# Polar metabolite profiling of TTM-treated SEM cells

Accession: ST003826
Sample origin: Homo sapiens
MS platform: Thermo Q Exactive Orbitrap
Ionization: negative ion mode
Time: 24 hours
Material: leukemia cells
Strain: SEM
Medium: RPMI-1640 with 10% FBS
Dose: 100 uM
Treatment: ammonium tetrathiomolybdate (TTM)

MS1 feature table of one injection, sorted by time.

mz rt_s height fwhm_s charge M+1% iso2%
379.088 430 4.2e5 43 - - -
133.014 430 3.7e5 28 - - -
279.052 430 3.0e5 12 - - -
371.062 430 2.6e5 16 - - -
307.047 432 3.3e6 20 - - -
249.042 432 3.2e6 7 - - -
237.061 432 2.1e6 38 - - -
377.053 432 2.0e6 8 - - -
288.072 432 1.8e6 17 - - -
166.054 432 1.8e6 77 - - -
790.940 432 1.7e6 3 - - -
321.063 432 1.5e6 15 - - -
449.073 432 1.1e6 6 - - -
293.068 432 9.1e5 8 - - -
245.038 432 8.5e5 17 - - -
248.045 432 7.3e5 6 - - -
165.019 432 6.1e5 42 - - -
289.036 432 4.9e5 9 - - -
375.056 432 4.4e5 40 - - -
323.079 432 4.4e5 8 - - -
157.050 432 3.8e5 22 - - -
188.056 432 3.7e5 20 - - -
331.048 432 3.7e5 9 - - -
345.063 432 3.6e5 5 - - -
345.082 432 3.3e5 27 - - -
428.931 432 3.2e5 8 - - -
405.084 432 3.1e5 21 - - -
102.019 432 2.7e5 12 - - -
327.056 432 2.4e5 14 - - -
281.051 432 2.1e5 13 - - -
228.062 433 1.9e6 18 - - -
276.040 433 1.3e6 8 - - -
269.030 433 1.2e6 20 - - -
245.077 433 1.2e6 16 - - -
184.025 433 1.0e6 24 - - -
232.050 433 7.6e5 12 - - -
301.037 433 6.2e5 36 - - -
333.063 433 4.7e5 8 - - -
286.970 433 4.1e5 6 - - -
320.068 433 3.8e5 24 - - -
200.997 433 3.4e5 15 - - -
202.035 433 3.3e5 9 - - -
81.046 433 2.8e5 22 - - -
156.077 434 6.0e5 18 - - -
128.010 434 3.7e5 24 - - -
285.024 434 3.5e5 17 - - -
208.993 435 1.0e6 8 - - -
251.077 435 4.9e5 12 - - -
261.072 435 3.3e5 13 - - -
351.092 435 2.7e5 14 - - -
289.075 436 2.5e5 7 - - -
91.022 437 3.7e5 31 - - -
105.047 440 2.3e6 14 - - -
249.025 440 3.3e5 15 - - -
72.993 441 3.0e6 14 - - -
219.042 441 2.8e6 13 1 18 -
218.046 441 7.8e5 15 - - -
130.019 441 4.9e5 33 - - -
211.045 442 3.4e6 9 - - -
190.093 442 2.5e6 16 - - -
255.006 442 1.8e6 15 - - -
311.007 442 1.3e6 18 - - -
180.066 442 1.1e6 16 - - -
399.023 442 9.5e5 8 - - -
283.264 442 9.3e5 42 - - -
423.022 442 6.0e5 20 - - -
171.102 442 5.0e5 22 - - -
185.056 443 1.1e6 27 - - -
91.731 443 3.3e5 20 - - -
149.045 444 2.0e6 15 - - -
254.000 444 1.9e6 18 - - -
215.067 444 1.6e6 15 - - -
219.017 444 1.3e6 24 - - -
219.118 444 4.9e5 28 - - -
88.988 444 3.6e5 20 - - -
219.022 445 3.3e6 29 - - -
382.974 445 3.1e6 8 - - -
254.998 445 2.6e6 16 - - -
396.970 445 2.3e6 5 - - -
397.007 445 1.7e6 6 - - -
146.975 445 1.3e6 21 - - -
318.044 445 9.6e5 14 - - -
111.008 445 7.5e5 25 - - -
304.067 445 4.5e5 10 - - -
199.170 445 4.2e5 35 - - -
96.009 445 3.9e5 12 - - -
427.939 445 3.7e5 14 - - -
104.990 447 2.1e6 9 - - -
261.024 447 3.7e5 17 - - -
345.082 447 3.7e5 8 - - -
391.088 447 3.6e5 9 - - -
187.072 448 2.8e6 13 - - -
101.005 448 8.7e5 17 - - -
214.035 448 6.0e5 24 - - -
290.087 448 4.4e5 26 - - -
214.043 448 3.6e5 15 - - -
156.030 448 3.4e5 23 - - -
144.030 448 3.0e5 15 - - -
200.056 448 2.8e5 20 - - -
219.042 449 3.0e6 15 - - -
